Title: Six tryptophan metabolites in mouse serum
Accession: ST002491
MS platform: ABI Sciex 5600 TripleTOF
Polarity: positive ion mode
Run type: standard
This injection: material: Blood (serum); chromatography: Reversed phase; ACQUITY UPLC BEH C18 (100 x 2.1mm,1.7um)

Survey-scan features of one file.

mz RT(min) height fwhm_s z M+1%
406.245 14.46 1.1e3 23 - -
97.999 14.51 2.9e2 31 - -
791.606 14.55 1.2e3 23 - -
90.506 14.68 5.6e2 16 - -
397.181 14.72 1.2e3 18 - -
143.957 14.72 6.1e2 16 - -
195.104 14.76 5.1e2 21 - -
78.998 14.76 4.9e2 18 - -
808.080 14.81 1.2e3 23 - -
108.082 14.81 6.1e2 18 - -
83.996 14.89 1.2e3 104 - -
757.610 14.89 1.1e3 34 - -
228.197 14.89 5.7e2 41 - -
384.250 14.89 5.7e2 23 - -
716.524 14.94 1.3e3 28 - -
812.040 14.94 1.3e3 26 - -
339.184 14.94 1.2e3 26 - -
399.762 14.94 1.1e3 18 - -
184.985 14.94 1.0e3 10 - -
85.943 14.94 3.6e2 23 - -
434.259 14.98 1.2e3 21 - -
406.250 14.98 1.0e3 31 - -
764.555 14.98 8.0e2 26 - -
145.954 14.98 5.1e2 18 - -
753.555 15.02 3.5e2 23 - -
810.728 15.07 1.1e3 28 - -
771.568 15.07 9.3e2 18 - -
420.264 15.15 1.3e3 18 - -
407.251 15.15 1.0e3 23 - -
802.066 15.20 8.9e2 13 - -
524.373 15.20 8.2e2 34 - -
508.368 15.20 7.5e2 41 - -
825.061 15.20 7.2e2 21 - -
825.604 15.24 1.3e3 13 - -
880.471 15.24 1.2e3 21 - -
805.068 15.24 1.1e3 18 - -
98.960 15.24 8.4e2 47 - -
888.528 15.24 5.0e2 18 - -
445.764 15.28 8.9e2 23 - -
823.602 15.28 8.5e2 18 - -
226.179 15.28 8.2e2 23 - -
781.043 15.28 8.2e2 16 - -
806.071 15.33 1.3e3 10 - -
184.985 15.33 4.5e2 13 - -
743.560 15.37 1.0e3 28 - -
84.994 15.37 6.8e2 67 - -
792.059 15.41 1.3e3 26 - -
721.594 15.41 9.0e2 13 - -
243.881 15.41 5.9e2 21 - -
145.954 15.41 4.1e2 23 - -
363.171 15.45 8.0e2 26 - -
800.612 15.54 1.3e3 28 - -
754.533 15.54 9.8e2 39 - -
804.040 15.54 8.9e2 18 - -
814.066 15.54 7.6e2 16 - -
90.507 15.54 3.6e2 36 - -
796.069 15.58 1.2e3 67 - -
505.343 15.58 1.2e3 28 - -
726.539 15.58 1.0e3 18 - -
743.583 15.58 9.8e2 23 - -
433.263 15.58 9.0e2 23 - -
805.549 15.58 7.4e2 21 - -
243.886 15.58 5.6e2 21 - -
78.998 15.58 4.8e2 16 - -
826.623 15.63 7.2e2 18 - -
100.958 15.63 5.5e2 26 - -
409.245 15.67 8.2e2 28 - -
60.044 15.67 5.7e2 16 - -
826.067 15.71 1.2e3 21 - -
603.530 15.71 1.2e3 31 - -
787.031 15.71 1.2e3 21 - -
575.503 15.71 1.0e3 44 - -
628.539 15.71 9.1e2 18 - -
837.554 15.76 1.2e3 26 - -
806.072 15.76 9.0e2 23 - -
718.576 15.76 7.5e2 28 - -
932.507 15.76 7.3e2 16 - -
69.993 15.76 6.2e2 44 - -
108.080 15.76 5.8e2 49 - -
118.086 15.76 3.9e2 36 - -
851.580 15.80 1.1e3 21 - -
341.169 15.80 6.3e2 23 - -
797.663 15.80 6.1e2 13 - -
828.604 15.84 1.3e3 44 - -
436.774 15.84 1.1e3 26 - -
851.555 15.84 1.0e3 39 - -
443.331 15.84 7.7e2 39 - -
136.112 15.84 4.2e2 21 - -
815.608 15.89 1.0e3 26 - -
809.650 15.89 1.0e3 26 - -
424.266 15.89 8.0e2 26 - -
85.940 15.89 3.4e2 13 - -
818.065 15.93 1.1e3 31 - -
807.074 15.93 1.1e3 26 - -
920.207 15.93 1.1e3 26 - -
480.278 15.93 1.0e3 21 - -
441.209 15.93 8.1e2 36 - -
217.104 15.93 6.8e2 21 - -
399.307 15.97 1.3e3 18 - -
814.573 15.97 1.1e3 16 - -
